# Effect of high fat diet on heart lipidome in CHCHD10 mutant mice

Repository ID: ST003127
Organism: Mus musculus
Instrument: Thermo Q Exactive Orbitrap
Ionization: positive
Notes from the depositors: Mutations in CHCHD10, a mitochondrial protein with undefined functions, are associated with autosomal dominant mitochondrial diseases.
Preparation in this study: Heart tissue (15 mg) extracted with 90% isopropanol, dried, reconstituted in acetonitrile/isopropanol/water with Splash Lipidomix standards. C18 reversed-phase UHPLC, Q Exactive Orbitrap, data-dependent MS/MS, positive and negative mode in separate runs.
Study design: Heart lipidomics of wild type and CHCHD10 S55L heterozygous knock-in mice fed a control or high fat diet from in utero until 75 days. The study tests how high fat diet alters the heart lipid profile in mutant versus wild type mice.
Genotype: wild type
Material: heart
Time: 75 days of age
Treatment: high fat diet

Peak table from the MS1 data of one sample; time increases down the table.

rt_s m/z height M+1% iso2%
1276 927.723 6.1e5 52 -
1276 858.636 5.1e5 58 47
1276 553.390 4.9e5 - -
1276 923.773 4.8e5 - -
1276 881.624 4.0e5 53 -
1276 824.167 3.9e5 - -
1276 951.804 3.8e5 - -
1276 724.609 3.5e5 49 -
1276 896.753 2.7e5 76 -
1276 604.602 2.5e5 - -
1276 993.621 2.3e5 - -
1277 719.558 8.9e5 - -
1277 891.655 6.0e5 58 -
1277 900.601 2.8e5 - -
1277 491.429 2.1e5 - -
1278 754.655 1.9e6 62 12
1278 780.670 1.4e6 48 10
1278 704.618 1.0e6 39 -
1278 752.505 6.1e5 47 -
1278 785.626 5.9e5 59 -
1278 920.754 5.6e5 - -
1278 654.603 5.2e5 38 -
1278 879.703 4.9e5 - -
1278 946.769 4.7e5 - -
1278 902.745 4.4e5 57 -
1278 1160.002 3.4e5 - -
1279 627.535 2.7e6 42 -
1279 714.603 2.3e6 54 14
1279 912.705 1.5e6 - -
1279 607.470 1.5e6 33 -
1279 1186.017 1.4e6 79 33
1279 828.685 7.9e5 77 -
1279 362.277 7.0e5 - -
1279 948.784 6.0e5 71 -
1279 695.549 5.1e5 - -
1279 569.514 4.8e5 - -
1279 900.730 4.0e5 44 -
1279 854.602 3.7e5 62 -
1279 917.662 3.5e5 - -
1279 914.714 3.3e5 - -
1279 845.648 3.1e5 - -
1281 595.529 4.1e6 43 10
1281 361.273 1.6e6 - -
1281 832.619 1.5e6 54 -
1281 671.560 9.3e5 49 -
1281 670.536 8.5e5 - -
1281 922.770 8.5e5 - -
1281 950.800 7.4e5 - -
1281 287.237 6.5e5 - -
1281 666.581 4.9e5 - -
1281 925.710 4.2e5 - -
1281 269.226 3.4e5 - -
1281 746.640 3.2e5 - -
1281 933.715 3.1e5 - -
1281 676.587 2.5e5 - -
1282 830.603 1.6e6 61 -
1282 646.576 6.5e5 37 -
1282 798.634 6.1e5 65 -
1282 651.532 4.5e5 - -
1282 951.725 3.9e5 - -
1282 675.469 3.3e5 - -
1282 956.759 2.8e5 - -
1282 387.289 2.5e5 - -
1283 913.709 1.1e6 - -
1283 918.696 7.7e5 53 39
1283 711.514 6.8e5 41 -
1283 856.676 5.9e5 72 28
1283 793.557 5.8e5 - -
1283 853.686 5.5e5 - -
1283 928.761 5.4e5 - -
1283 837.620 5.3e5 - -
1283 570.458 2.7e5 - -
1283 746.325 2.7e5 - -
1283 679.481 2.6e5 - -
1283 735.515 2.4e5 - -
1283 785.587 2.4e5 - -
1284 725.396 1.1e6 37 -
1284 921.758 3.7e5 - -
1284 852.587 3.1e5 - -
1284 265.252 2.8e5 - -
1284 676.473 2.7e5 - -
1284 655.565 2.5e5 - -
1285 728.504 1.3e6 52 -
1285 680.619 8.8e5 63 -
1285 702.488 7.8e5 53 -
1285 738.624 6.7e5 58 -
1285 953.740 6.5e5 46 -
1285 712.609 5.8e5 50 -
1285 538.556 3.3e5 - -
1285 705.497 2.8e5 - -
1285 677.000 2.1e5 - -
1287 926.748 5.0e5 - -
1287 884.703 3.0e5 - -
1287 694.634 2.7e5 - -
1287 796.665 2.6e5 - -
1287 1070.327 2.4e5 - -
1288 365.305 1.0e6 29 -
1288 1071.328 2.7e5 88 65
1289 746.608 4.7e6 57 16
1289 751.562 8.4e5 - -
1289 854.698 4.3e5 - -
1289 701.485 3.4e5 - -
1289 754.520 2.9e5 - -
1289 598.560 2.4e5 - -
1290 629.550 2.5e6 45 13
1290 685.517 2.0e6 48 14
1290 810.636 2.0e6 54 13
1290 647.560 1.4e6 43 16
1290 883.699 4.7e5 - -
1290 974.751 3.7e5 57 -
1290 861.675 3.1e5 - -
1290 897.714 2.8e5 - -
1290 706.634 2.7e5 - -
1290 898.724 2.6e5 - -
1290 996.732 2.6e5 59 -
1290 931.700 2.2e5 - -
1291 632.538 1.7e6 50 -
1291 695.702 1.3e6 53 10
1291 681.686 1.1e6 48 12
1291 552.571 9.2e5 36 -
1291 638.616 8.4e5 41 -
1291 878.743 7.5e5 67 -
1291 652.634 6.6e5 41 -
1291 558.561 6.1e5 39 -
1291 667.668 3.7e5 50 -
1291 701.542 2.9e5 60 -
1291 722.665 2.2e5 - -
1293 628.603 5.1e6 44 11
1293 668.594 3.6e6 50 13
1293 337.273 3.5e6 20 -
1293 726.624 1.0e6 59 -
1293 578.659 7.1e5 39 -
1293 367.320 4.8e5 - -
1293 1188.157 3.2e5 83 -
1293 453.357 2.4e5 - -
1294 684.572 4.7e5 49 -
1294 747.732 3.1e5 - -
1294 626.608 3.0e5 - -
1294 733.717 2.6e5 - -
1294 566.551 2.1e5 - -
1295 758.605 3.0e6 49 -
1295 752.639 1.7e6 49 -
1295 822.678 3.2e5 - -
1296 732.590 2.3e6 45 -
1296 754.572 6.6e5 44 -
1296 731.578 3.1e5 - -
1297 844.678 3.6e6 55 17
1297 818.663 3.2e6 50 55
1297 841.716 1.8e6 54 15
1297 778.656 1.6e6 51 -
1297 714.604 9.2e5 - -
1297 658.554 9.0e5 52 -
1297 721.717 6.3e5 51 -
1297 757.595 5.1e5 - -
1297 719.559 4.0e5 46 -
1297 840.644 3.7e5 82 -
1297 848.696 3.4e5 65 -
1297 866.661 3.3e5 65 72
1299 688.587 5.3e6 44 -
1299 904.759 2.5e6 62 -
1299 693.542 2.5e6 42 -
1299 803.700 2.2e6 49 11
1299 894.694 1.7e6 50 -
1299 909.714 1.2e6 69 -
1299 830.707 9.7e5 53 -
1299 852.688 8.6e5 - -
1299 874.653 8.5e5 47 23
1299 709.517 7.3e5 40 -
1299 707.702 5.2e5 49 -
1299 664.633 4.8e5 50 -
1299 678.651 3.9e5 - -
1299 825.681 3.8e5 42 -
1299 869.722 3.5e5 - -
1299 774.635 3.1e5 65 -
1299 887.732 2.9e5 - -
1299 863.696 2.8e5 72 -
1299 479.373 2.7e5 - -
1299 1052.788 2.4e5 - -
1299 957.789 2.2e5 - -
1299 895.738 2.2e5 56 -
1300 930.776 1.5e6 73 -
1300 798.682 1.2e6 53 16
1300 1026.773 7.6e5 68 23
1300 575.504 4.4e5 41 -
1300 938.634 2.9e5 52 -
1301 853.655 3.5e6 52 18
1301 922.659 2.5e6 - -
1301 838.183 1.0e6 - -
1301 802.634 8.2e5 74 17
1301 1024.765 5.4e5 62 -
1301 896.641 4.3e5 - -
1301 1031.728 3.4e5 58 -
1301 880.170 3.1e5 121 -
1301 925.686 2.4e5 72 -
1302 768.628 7.0e5 74 -
1302 895.640 3.9e5 - -
1303 760.620 9.9e5 56 13
1303 784.620 7.8e5 - -
1303 905.669 6.8e5 61 -
1303 648.564 4.5e5 - -
1303 852.727 3.1e5 76 -
1303 734.601 2.9e5 67 -
1303 1007.638 2.9e5 59 -
1303 914.617 2.8e5 - -
1303 797.666 2.5e5 - -
1304 870.694 2.8e6 58 19
1304 923.661 1.2e6 29 -
1304 745.595 8.5e5 - -
1304 467.373 6.4e5 37 -
1304 628.553 3.8e5 - -
1304 897.641 2.8e5 - -
1306 740.640 3.4e6 46 13
1306 670.577 1.1e6 50 -
1306 385.273 5.7e5 35 -
1306 936.733 4.5e5 - -
1306 787.583 3.3e5 - -
1306 892.676 2.7e5 72 -
1306 600.556 2.6e5 - -
1306 850.748 2.6e5 - -
1306 691.505 2.3e5 - -
1307 771.611 1.9e6 45 17
1307 652.588 1.5e6 44 10
1307 626.572 1.4e6 44 -
1307 828.691 6.4e5 - -
1307 675.532 4.7e5 45 -
1307 647.502 2.8e5 - -
1307 646.577 2.8e5 - -
1308 666.639 1.5e6 45 16
1308 631.527 1.1e6 - -
1308 850.674 9.7e5 51 -
1308 493.389 8.6e5 34 -
1308 688.621 7.6e5 37 -
1308 657.543 7.3e5 - -
1308 831.667 4.3e5 - -
1308 591.534 4.1e5 53 -
1308 857.684 3.7e5 - -
1308 808.704 3.7e5 58 -
1308 770.648 3.2e5 - -
1308 836.732 3.2e5 - -
1308 605.513 3.2e5 - -
1308 796.666 3.0e5 - -
1308 1076.791 2.8e5 67 -
1308 820.702 2.7e5 56 -
1308 651.533 2.4e5 - -
1308 826.713 2.3e5 68 -
1309 792.671 4.8e6 58 -
1309 797.627 1.3e6 48 19
1309 813.599 2.7e5 41 -
1309 834.718 2.5e5 - -
1310 580.639 1.4e6 46 9
1312 810.682 2.0e6 57 -
1312 784.666 1.5e6 57 17
1312 596.598 7.8e5 - -
1312 881.683 4.8e5 58 -
1312 819.686 2.3e5 - -
1312 699.593 2.2e5 - -
1313 716.619 2.0e6 51 15
1313 640.624 2.0e6 49 10
1313 815.639 1.0e6 69 -
1313 876.728 9.7e5 69 -
1313 721.574 7.9e5 59 -
1313 935.730 6.9e5 - -
1313 714.604 6.5e5 47 -
1313 852.648 6.3e5 - -
1313 719.561 3.5e5 45 -
1313 773.654 3.2e5 - -
1313 678.604 2.9e5 41 -
1313 737.548 2.7e5 39 -
1313 924.783 2.6e5 - -
1314 695.558 4.3e6 46 13
1314 711.533 9.7e5 46 -
1314 673.574 7.5e5 52 -
1314 952.816 4.2e5 60 -
1314 926.800 2.4e5 59 -
1315 630.580 3.5e6 40 7
1315 655.567 8.9e5 39 -
1315 662.606 6.9e5 41 -
1315 672.593 6.2e5 - -
1315 677.548 5.7e5 43 -
1315 832.673 3.2e5 70 -
1315 389.305 3.0e5 - -
1315 709.718 2.7e5 50 -
1315 797.455 2.2e5 - -
1317 756.671 8.1e5 52 -
1317 653.549 5.2e5 - -
1317 648.592 3.5e5 45 -
1317 858.691 3.3e5 69 -
1317 660.631 2.2e5 - -
1318 955.758 4.2e5 53 -
1319 616.603 5.2e6 48 12
1319 834.679 4.5e6 56 16
1319 656.595 3.8e6 48 13
1319 812.697 3.7e6 51 14
1319 902.744 3.2e6 61 -
1319 818.719 1.6e6 29 -
1319 907.700 1.4e6 60 -
1319 794.685 1.0e6 53 17
1319 782.686 1.0e6 57 12
1319 950.800 5.0e5 52 -
1319 850.653 3.9e5 - -
1319 957.772 3.7e5 - -
1319 654.569 3.4e5 - -
1319 986.838 2.7e5 67 -
1319 673.597 2.4e5 - -
1319 721.717 2.3e5 - -
1320 829.715 4.2e6 46 14
1320 694.718 3.0e6 49 12
1320 928.761 1.9e6 72 -
1320 680.703 1.3e6 47 11
1320 933.717 8.3e5 68 -
1320 851.698 6.9e5 45 -
1324 596.597 9.5e5 42 -
1324 680.583 8.1e5 53 -
1324 570.441 3.1e5 - -
1324 872.743 3.1e5 - -
1324 742.635 2.4e5 - -
1325 906.259 3.0e6 83 68
1325 1028.789 1.8e6 58 32
1325 804.683 1.3e6 53 -
1325 1033.744 1.0e6 57 25
1325 706.598 7.2e5 47 -
1325 758.383 4.9e5 41 -
1325 575.503 3.8e5 35 -
1325 1055.726 2.9e5 72 -
1326 367.320 1.5e6 31 -
1326 687.533 9.6e5 39 -
1326 744.592 7.3e5 - -
1326 756.537 2.5e5 - -
1327 579.535 5.3e6 39 -
1327 631.566 2.7e6 48 10
1327 774.356 8.9e5 41 -
1327 649.576 7.1e5 35 -
1327 885.713 6.6e5 59 -
1327 703.501 2.5e5 - -
1327 713.530 2.4e5 - -
1329 907.778 3.4e6 - -
1329 661.516 3.2e6 47 13
1329 911.729 2.6e6 63 -
1329 623.561 2.1e6 40 11
1329 313.273 2.0e6 24 -
1329 753.428 1.2e6 40 -
1329 635.501 9.2e5 47 -
1329 730.520 8.1e5 46 -
1329 896.709 3.8e5 63 -
1329 704.505 3.6e5 - -
1329 597.546 3.5e5 46 -
1329 898.759 2.4e5 - -
1329 523.472 2.2e5 - -
1329 953.719 2.2e5 - -
1330 937.745 1.7e6 62 26
1330 657.581 8.0e5 45 -
1330 1054.805 7.4e5 63 40
1330 813.684 4.6e5 51 -
1330 674.607 4.4e5 35 -
1330 1059.759 3.5e5 79 -
1330 679.564 3.1e5 - -
1330 683.637 2.8e5 - -
1330 1121.997 2.2e5 - -
1330 904.830 2.2e5 - -
1331 692.618 3.1e6 50 15
1331 697.573 9.2e5 39 -
1331 749.749 8.5e5 51 -
1331 686.585 7.5e5 55 -
1331 563.539 5.8e5 39 -
1331 692.661 4.5e5 40 -
1331 682.635 3.5e5 - -
1331 927.702 3.3e5 67 -
1331 895.697 2.9e5 - -
1331 706.681 2.9e5 - -
1331 582.554 2.9e5 - -
1331 850.712 2.9e5 71 -
1331 612.607 2.9e5 36 -
1331 830.663 2.4e5 - -
1331 365.305 2.4e5 - -
1331 721.718 2.2e5 - -
1332 654.639 1.2e6 49 -
1332 735.733 6.0e5 49 -
1332 684.650 3.8e5 47 -
1332 676.621 3.2e5 - -
1332 894.692 3.2e5 - -
1333 846.693 2.3e6 56 19
1333 872.708 1.6e6 61 22
1333 780.670 1.3e6 49 -
1333 754.655 9.6e5 56 -
1335 723.733 1.9e6 54 15
1335 660.569 1.7e6 43 -
1335 709.717 1.4e6 52 -
1335 580.603 1.1e6 42 -
1335 666.648 9.1e5 45 -
1335 806.687 6.3e5 51 -
1335 586.592 6.1e5 54 -
1335 680.665 4.6e5 - -
1335 695.700 4.6e5 53 -
1335 760.620 3.7e5 60 -
1335 785.623 2.5e5 - -
1335 369.336 2.3e5 - -
1338 824.655 3.2e6 68 24
1338 883.699 5.0e5 41 -
1338 867.707 4.0e5 64 -
1338 607.566 3.5e5 - -
